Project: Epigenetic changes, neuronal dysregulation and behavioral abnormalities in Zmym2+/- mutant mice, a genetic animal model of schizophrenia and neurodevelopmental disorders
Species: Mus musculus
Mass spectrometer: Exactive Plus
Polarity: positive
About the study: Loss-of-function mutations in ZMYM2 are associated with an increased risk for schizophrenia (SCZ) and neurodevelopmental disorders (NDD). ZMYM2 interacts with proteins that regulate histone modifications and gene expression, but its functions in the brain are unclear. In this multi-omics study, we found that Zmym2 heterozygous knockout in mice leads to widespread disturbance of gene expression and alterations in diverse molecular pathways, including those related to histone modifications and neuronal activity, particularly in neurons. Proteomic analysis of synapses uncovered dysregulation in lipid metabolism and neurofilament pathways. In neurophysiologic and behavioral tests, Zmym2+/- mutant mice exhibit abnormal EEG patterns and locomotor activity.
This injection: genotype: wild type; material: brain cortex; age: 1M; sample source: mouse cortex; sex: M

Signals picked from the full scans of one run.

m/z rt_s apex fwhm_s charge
668.511 323 1.2e5 2 -
629.504 323 8.7e4 2 -
485.404 323 7.5e4 6 -
363.288 324 2.4e5 4 -
486.380 324 9.0e4 3 -
288.282 324 8.7e4 2 -
304.262 324 9.2e4 5 -
383.316 324 3.0e5 4 1
432.228 324 2.4e5 4 -
628.501 324 1.4e5 3 -
379.263 324 1.2e5 5 -
412.351 324 9.3e4 3 -
424.364 324 8.1e4 5 -
584.473 324 2.3e5 4 1
414.359 324 2.0e5 6 -
444.369 324 2.0e5 8 -
255.232 324 1.5e5 34 -
400.343 324 1.5e5 5 -
370.295 324 9.7e4 32 -
431.280 324 8.2e4 14 -
449.362 324 7.4e4 2 -
624.485 324 7.2e4 5 -
452.395 325 3.0e5 4 1
428.374 325 3.0e5 7 1
540.448 325 2.5e5 3 1
568.357 325 1.9e5 5 -
405.299 325 1.9e5 4 -
476.359 325 1.7e5 3 -
365.306 325 1.4e5 4 -
481.315 325 9.4e4 4 -
369.301 325 9.0e4 3 -
344.353 325 8.0e4 5 -
430.390 325 7.7e4 6 -
419.315 325 4.2e5 5 1
303.290 325 3.5e5 3 1
379.321 325 2.9e5 5 1
361.311 325 1.8e5 3 -
320.316 325 1.5e5 3 -
353.341 325 1.1e5 2 -
590.428 325 1.0e5 11 -
709.561 325 9.2e4 4 -
226.217 325 7.4e4 25 -
397.332 325 6.5e5 4 1
364.343 325 3.3e5 3 1
439.379 325 9.9e4 8 -
408.369 326 2.7e5 4 1
496.422 326 2.6e5 4 1
347.316 326 2.5e5 3 -
329.248 326 2.1e5 3 1
367.195 326 1.3e5 2 -
472.365 326 7.5e4 1 -
360.291 326 2.1e5 3 1
373.211 326 1.9e5 4 -
458.190 326 7.8e4 4 -
455.277 326 7.5e4 7 -
293.175 326 7.3e4 3 -
543.446 326 7.2e4 6 -
433.296 326 1.6e5 10 -
391.343 326 1.1e5 3 -
245.132 326 9.9e4 33 -
461.361 326 9.6e4 7 -
367.204 326 9.5e4 3 -
464.315 326 4.1e5 4 1
517.387 326 1.0e5 3 -
456.369 326 8.2e4 9 -
314.306 327 2.5e5 3 1
449.325 327 1.2e5 6 -
508.377 327 1.1e5 2 -
679.488 327 7.3e4 2 -
427.390 327 5.5e5 3 -
349.212 327 4.3e5 3 1
305.248 327 3.7e5 3 1
343.285 327 1.7e5 5 -
270.280 327 1.4e5 4 -
428.172 327 1.4e5 3 -
434.190 327 1.4e5 3 -
344.198 327 1.0e5 2 -
336.290 327 9.7e4 3 -
325.273 327 7.2e4 3 -
449.373 327 1.2e5 3 -
343.204 327 8.0e4 3 -
513.436 328 8.5e4 11 -
425.198 328 7.8e4 2 -
328.234 328 3.3e5 3 -
343.195 328 2.8e5 3 -
428.393 328 1.5e5 3 -
411.183 328 9.9e4 3 -
269.212 328 9.2e4 5 -
417.199 328 9.1e4 3 -
421.307 330 3.0e5 6 -
497.346 330 8.5e4 5 -
715.513 330 5.1e5 5 1
297.279 330 2.1e5 5 1
371.328 330 9.7e4 10 -
329.269 330 8.7e4 5 -
402.213 330 8.0e4 5 -
247.133 330 2.6e5 6 1
747.482 330 9.6e4 3 1
422.310 330 7.3e4 7 -
598.319 331 2.6e5 7 1
265.144 331 1.0e5 7 -
401.210 331 3.1e5 6 -
429.299 331 9.9e4 3 1
631.332 332 1.4e5 3 1
352.322 332 9.7e4 4 -
405.337 332 9.1e4 6 -
550.388 332 7.8e4 2 -
526.290 332 2.2e5 3 1
504.307 333 3.6e5 3 1
371.316 333 2.3e5 6 -
300.290 333 2.8e5 4 1
283.264 333 2.8e5 6 1
611.267 333 8.2e4 3 -
374.327 334 5.3e5 6 1
508.342 334 9.1e4 4 -
328.322 334 5.9e5 3 1
350.304 334 2.1e5 3 1
395.257 334 2.1e5 4 -
388.343 334 2.1e5 10 -
339.290 334 3.2e5 5 1
265.253 334 2.0e5 6 -
425.216 335 2.4e5 28 1
323.257 335 1.6e5 3 1
518.371 335 9.9e4 2 -
361.332 336 1.7e5 4 -
395.278 337 9.0e4 7 -
408.310 337 5.4e5 3 1
228.196 337 3.1e5 4 1
417.370 337 1.7e5 4 1
242.212 337 9.5e4 4 -
270.978 337 7.6e4 12 -
348.291 337 2.2e5 3 1
378.359 337 7.6e4 5 -
249.186 338 2.2e5 4 1
580.366 338 6.8e5 4 1
711.577 338 2.2e5 2 1
253.253 338 1.0e5 3 -
383.257 338 5.4e5 4 1
376.343 338 2.9e5 4 1
284.295 338 2.8e5 4 1
697.562 338 2.5e5 4 1
356.280 338 2.1e5 3 1
384.348 338 8.8e4 4 -
343.285 339 2.2e5 5 -
288.923 339 7.3e4 14 -
302.938 339 8.9e4 13 -
423.347 339 8.7e4 26 -
491.296 339 1.3e5 4 1
436.356 339 9.4e4 3 -
496.251 340 1.1e5 3 1
451.149 340 8.1e4 25 -
395.353 340 8.1e4 9 -
550.388 341 4.8e5 4 1
365.268 341 1.3e5 6 -
337.311 341 7.5e4 4 -
431.171 341 7.5e4 5 -
355.322 341 2.6e5 4 -
509.346 341 1.2e5 3 1
504.391 341 1.1e5 4 -
503.374 341 9.2e4 33 -
363.183 342 1.7e5 4 1
355.216 342 1.7e5 4 -
386.364 342 1.3e5 4 -
377.198 342 1.1e5 3 -
327.222 342 9.7e4 3 -
551.436 342 9.2e4 3 -
393.300 342 9.2e4 4 -
547.400 342 8.9e4 5 -
561.414 342 7.6e4 5 -
369.200 342 7.4e4 3 -
369.337 342 2.7e5 9 1
377.303 342 2.3e5 3 1
301.212 342 1.6e5 3 1
477.356 342 1.2e5 5 1
463.341 342 1.1e5 6 -
380.173 342 9.1e4 4 -
445.186 342 7.4e4 3 -
295.195 342 1.8e5 4 1
414.359 342 1.4e5 5 1
533.383 342 7.4e4 3 -
642.517 342 8.9e4 3 -
539.351 342 7.8e4 4 -
397.332 343 2.6e5 5 1
411.348 343 5.5e5 4 1
433.330 343 3.3e5 4 1
393.337 343 2.4e5 4 1
324.290 343 1.2e5 3 -
375.327 343 9.4e4 4 -
328.322 343 6.2e5 3 1
442.390 343 2.8e5 5 1
350.304 343 2.2e5 3 1
401.343 343 1.2e5 4 -
598.491 344 8.4e4 3 1
554.464 344 1.1e5 3 1
404.302 344 7.4e4 3 -
510.438 344 1.4e5 3 1
399.252 345 3.9e5 7 1
466.412 345 1.5e5 4 1
354.337 345 1.3e5 4 1
422.385 345 1.6e5 4 1
444.382 345 8.6e4 3 -
317.306 345 2.3e5 4 1
334.332 345 1.0e5 4 1
250.179 345 7.6e4 4 -
339.288 345 6.7e5 5 1
408.310 345 6.2e5 4 1
228.196 345 4.3e5 4 1
378.359 345 1.7e5 5 1
244.191 345 1.3e5 4 -
348.290 345 1.1e5 3 1
242.212 345 1.0e5 4 -
424.283 345 9.1e4 4 -
361.332 345 8.8e4 4 -
226.181 345 7.7e4 5 -
417.369 346 2.8e5 4 1
552.372 346 8.2e4 5 -
374.303 346 7.3e4 4 -
519.360 347 2.4e5 3 1
306.277 347 7.1e5 3 1
315.338 347 1.5e5 3 1
497.378 347 8.2e4 3 -
413.267 347 1.6e5 29 1
338.343 347 1.3e5 6 -
492.325 347 1.3e5 3 1
384.348 348 1.1e5 4 -
406.330 348 1.3e5 4 -
475.298 348 1.2e5 3 1
297.083 349 1.4e5 4 -
550.356 349 1.4e5 8 -
450.158 349 2.0e5 27 -
402.359 349 1.6e5 10 -
455.336 349 9.8e4 3 -
315.290 350 1.5e5 8 -
252.046 350 2.5e5 27 -
441.299 350 7.4e4 25 -
711.578 351 1.2e5 4 1
508.414 351 7.5e4 3 -
739.608 351 3.0e5 3 1
390.359 351 2.5e5 3 -
398.276 351 1.1e5 3 -
267.269 351 9.4e4 4 -
388.343 351 2.6e5 4 1
393.299 351 1.8e5 5 -
399.348 351 1.5e5 4 -
456.442 351 1.0e5 3 1
483.406 351 1.4e5 8 -
565.367 352 8.6e4 3 -
385.332 352 1.8e5 4 -
434.171 352 1.7e5 6 1
518.407 352 1.3e5 4 -
523.362 352 8.0e4 4 -
327.228 353 1.6e5 3 1
434.276 353 8.3e4 32 -
321.211 353 1.4e5 3 1
389.199 353 1.0e5 4 -
381.233 353 7.5e4 3 -
374.306 354 8.4e4 3 -
494.174 354 1.9e5 3 1
445.121 354 1.7e5 3 1
466.330 354 7.4e5 4 1
339.288 354 3.5e5 3 1
365.303 355 3.2e5 2 1
554.177 355 6.2e5 3 1
711.576 355 3.2e5 2 -
358.332 355 1.5e5 2 -
488.312 355 9.7e4 3 -
578.410 355 7.9e4 8 -
371.102 356 3.1e5 4 1
407.293 356 9.9e4 1 -
551.254 356 2.5e5 2 -
460.259 356 1.8e5 2 -
505.388 356 1.0e5 2 -
343.321 356 9.9e4 2 -
341.270 356 8.8e4 1 -
554.480 356 8.6e4 9 -
281.248 356 7.7e4 2 -
439.256 356 2.0e5 1 -
596.490 356 1.9e5 24 -
528.246 356 1.6e5 1 -
477.356 356 1.3e5 5 -
329.160 356 1.2e5 6 -
451.379 356 1.1e5 5 -
724.574 356 7.9e4 2 -
570.474 357 2.2e5 2 -
392.365 357 7.1e5 5 -
540.464 357 2.5e5 3 -
517.274 357 2.2e5 2 -
407.353 357 2.2e5 3 -
298.311 357 1.5e5 2 -
457.284 357 7.6e5 5 -
302.270 357 1.6e5 3 -
815.595 357 3.5e5 3 -
526.448 357 2.9e5 8 -
463.301 357 2.5e5 5 -
486.417 357 2.3e5 5 -
455.373 357 2.2e5 2 -
640.516 357 2.0e5 2 -
542.443 357 1.6e5 3 -
818.567 358 7.5e5 3 -
769.575 358 5.7e5 4 -
450.289 358 3.4e5 5 -
444.273 358 3.3e5 3 -
458.421 358 2.1e5 6 -
384.307 358 6.5e5 5 -
824.585 358 4.5e5 3 -
493.312 358 4.4e5 5 -
416.355 358 3.0e5 5 -
351.310 358 2.5e5 1 -
404.375 358 2.2e5 3 -
534.264 358 2.2e5 6 -
456.405 358 2.2e5 4 -
402.339 358 6.4e5 4 -
540.464 358 3.4e5 7 -
807.594 358 3.0e5 4 -
317.306 358 1.8e5 4 -
747.593 359 6.1e5 5 1
511.257 359 3.6e5 6 -
512.433 359 2.7e5 40 -
556.459 359 2.1e5 6 -
525.272 359 3.3e5 5 -
517.273 359 2.3e5 3 -
228.196 359 1.5e5 3 -
371.317 359 2.8e5 2 -
472.401 359 1.8e5 3 -
358.369 360 2.4e5 92 -
439.257 360 2.1e5 3 -
369.337 360 3.1e5 5 -
498.416 360 1.7e5 7 -
484.437 360 2.0e5 2 -
382.327 360 1.5e5 4 -
385.332 360 3.5e5 2 -
460.259 360 2.3e5 4 -
458.349 361 1.4e5 48 -
428.375 361 1.9e5 3 -
414.322 361 1.5e5 3 -
351.327 361 1.5e5 2 -
377.269 361 1.3e5 3 -
469.390 361 1.3e5 9 -
426.366 361 1.6e5 4 -
283.264 361 1.4e5 8 -
743.545 361 1.3e5 2 -
458.288 361 1.1e5 2 -
400.273 361 1.0e5 2 -
237.222 361 7.5e4 1 -
596.234 361 7.4e4 2 -
400.379 361 1.1e5 8 -
407.353 362 2.2e5 4 -
348.312 362 2.1e5 34 -
399.251 362 1.2e5 2 -
400.342 362 1.0e5 3 -
447.346 362 2.3e5 5 -
527.451 362 9.0e4 12 -
442.390 362 1.7e5 6 1
541.467 362 9.2e4 6 -
386.399 362 9.1e4 4 -
382.282 362 8.4e4 3 -
738.590 362 8.2e4 3 -
269.212 362 8.1e4 123 -
440.383 362 8.1e4 6 -
389.342 362 9.6e4 3 -
590.428 362 9.3e4 3 -
425.363 363 5.1e5 4 -
456.405 363 2.4e5 6 1
332.288 363 1.5e5 29 -
634.454 363 9.6e4 5 -
448.348 363 9.7e4 2 -
711.576 363 2.5e5 9 1
781.633 364 1.1e5 3 1
423.324 364 9.2e4 3 -
401.342 364 4.6e5 4 1
405.335 364 7.5e4 8 -
302.306 365 1.0e5 91 -
436.401 365 7.9e4 4 -
348.348 366 7.8e4 3 -
331.321 366 1.1e5 4 -
395.314 366 9.7e4 5 -
392.375 366 8.7e4 3 -
519.405 367 1.3e5 10 2
771.576 368 5.1e5 3 1
803.545 368 8.6e4 3 1
429.241 368 3.2e5 3 1
626.350 368 2.5e5 3 1
449.338 368 4.5e5 3 1
279.160 368 3.0e5 4 1
416.375 368 1.8e5 13 -
421.330 368 9.4e4 6 -
369.301 369 8.4e4 5 -
336.327 369 4.9e5 3 1
379.283 369 7.8e4 7 -
518.407 369 7.6e4 5 -
357.301 370 1.8e5 5 -
409.294 370 7.8e4 4 -
358.309 370 2.1e5 4 -
497.421 370 1.1e5 36 -
457.294 370 7.9e4 7 -
413.364 371 1.1e5 4 -
552.404 371 1.7e5 3 1
388.343 374 4.2e5 4 -
259.191 374 1.2e5 4 -
389.347 374 1.1e5 4 -
